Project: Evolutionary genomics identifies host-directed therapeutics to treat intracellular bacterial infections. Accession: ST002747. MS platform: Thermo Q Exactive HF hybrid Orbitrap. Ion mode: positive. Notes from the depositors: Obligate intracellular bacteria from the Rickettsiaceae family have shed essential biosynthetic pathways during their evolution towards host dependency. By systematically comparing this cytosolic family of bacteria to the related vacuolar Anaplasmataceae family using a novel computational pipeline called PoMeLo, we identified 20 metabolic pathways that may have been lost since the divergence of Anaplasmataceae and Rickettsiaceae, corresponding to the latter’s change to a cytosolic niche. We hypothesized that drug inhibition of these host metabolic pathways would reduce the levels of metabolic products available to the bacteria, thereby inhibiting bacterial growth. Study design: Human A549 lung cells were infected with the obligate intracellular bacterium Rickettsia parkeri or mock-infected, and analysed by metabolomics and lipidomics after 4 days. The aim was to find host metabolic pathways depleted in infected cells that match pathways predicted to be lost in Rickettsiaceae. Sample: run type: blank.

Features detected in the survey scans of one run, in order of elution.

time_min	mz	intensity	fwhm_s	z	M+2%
6.90	79.9897	2.0e5	6	-	-
6.90	270.7899	1.0e5	3	-	-
6.90	272.7870	9.1e4	4	-	-
6.90	234.1255	8.2e4	6	-	-
6.90	214.1131	7.2e4	2	-	-
6.91	116.8909	1.1e5	5	-	-
6.91	203.2232	7.9e4	5	-	-
6.91	264.8445	7.1e4	3	-	-
6.91	364.7796	6.3e4	3	-	-
6.92	114.8926	6.1e5	7	-	-
6.92	194.8548	1.7e5	8	-	-
6.92	262.7581	8.8e4	5	-	-
6.92	188.8256	7.6e4	6	-	-
6.92	403.7883	7.4e4	4	-	-
6.92	260.7607	7.1e4	4	-	-
6.93	139.9147	2.2e5	8	-	-
6.93	213.8473	6.3e4	7	-	-
6.94	145.1082	6.5e4	2	-	-
6.95	77.0391	2.4e5	12	-	-
6.95	222.0986	9.3e4	3	-	-
6.96	86.0964	4.4e5	42	-	-
6.96	96.9218	1.3e5	6	-	-
6.96	196.1133	1.1e5	3	-	-
6.97	90.0550	3.6e5	5	-	-
6.97	214.1119	7.4e4	6	-	-
6.98	89.0710	2.6e5	4	-	-
6.99	214.0333	1.2e5	5	-	-
6.99	179.1105	1.1e5	5	-	-
6.99	107.0834	7.2e4	3	-	-
7.00	119.0815	2.8e5	5	-	-
7.00	196.1181	8.5e4	10	-	-
7.01	83.0604	6.3e5	18	1	-
7.01	208.1542	6.4e4	3	-	-
7.01	285.0909	7.3e4	3	-	-
7.02	251.0695	5.0e5	3	1	-
7.03	144.1019	2.5e5	7	1	11
7.03	125.0709	1.2e5	46	-	-
7.03	337.1426	7.7e4	13	-	-
7.04	223.9881	1.4e5	10	-	-
7.06	64.0159	3.4e5	5	-	-
7.06	88.0757	9.0e5	3	-	-
7.06	61.0398	5.7e5	11	-	-
7.06	175.1077	2.3e5	4	-	-
7.06	172.9563	1.6e5	11	-	-
7.06	197.1677	1.0e5	6	-	-
7.07	351.2641	8.0e4	6	-	-
7.08	428.2043	5.3e5	5	1	-
7.08	77.0391	2.3e5	4	-	-
7.09	208.1392	1.2e5	5	-	-
7.10	206.1356	8.3e5	4	-	-
7.10	85.0284	1.7e5	4	-	-
7.10	204.1232	9.0e4	6	-	-
7.11	163.1156	1.1e5	4	-	-
7.11	408.1795	8.6e4	22	-	-
7.11	60.0576	8.5e4	12	-	-
7.11	102.1277	6.3e5	21	-	-
7.11	127.1425	1.3e5	1	-	-
7.11	112.0505	1.3e5	33	-	-
7.11	189.1249	9.3e4	4	-	-
7.12	196.1551	9.5e4	2	-	-
7.12	221.1383	9.4e4	22	-	-
7.13	86.0964	5.1e5	6	1	-
7.13	214.0297	1.1e5	10	-	-
7.13	158.0964	7.8e4	13	-	-
7.13	141.1070	1.7e5	5	-	-
7.14	136.0694	8.5e4	2	-	-
7.15	241.1120	9.6e5	5	-	-
7.15	223.0746	1.0e5	4	-	-
7.15	60.5286	9.8e4	5	-	-
7.15	341.0352	8.9e4	4	-	-
7.15	264.1002	4.2e5	5	1	-
7.15	286.0821	1.8e5	4	-	-
7.15	197.0969	1.2e5	4	-	-
7.15	176.1393	1.1e5	4	-	-
7.15	280.0741	9.4e4	3	-	-
7.15	141.9586	8.7e4	34	-	-
7.15	207.0811	8.0e4	5	-	-
7.15	151.0915	7.5e4	4	-	-
7.15	197.1668	7.4e4	4	-	-
7.15	243.1154	7.1e4	4	-	-
7.15	60.5295	6.9e4	5	-	-
7.16	133.0971	8.5e5	5	1	-
7.16	86.0964	5.1e5	18	-	-
7.16	127.1427	2.9e5	4	-	-
7.16	179.0863	1.0e5	4	-	-
7.16	113.1073	9.6e4	5	-	-
7.16	140.0682	7.7e4	5	-	-
7.16	152.0567	6.5e4	16	-	-
7.17	214.1121	6.9e4	6	-	-
7.18	89.0709	9.2e5	7	-	-
7.18	247.0990	6.8e5	4	1	-
7.18	179.1116	6.0e5	4	1	-
7.18	226.1144	1.5e5	4	-	-
7.18	324.0340	1.1e5	5	-	-
7.18	164.0918	1.0e5	3	-	-
7.18	123.0845	8.7e4	7	-	-
7.18	430.1614	7.3e4	7	-	-
7.18	210.1122	7.0e4	8	-	-
7.18	117.0740	6.4e4	7	-	-
7.18	194.1175	9.7e5	4	-	-
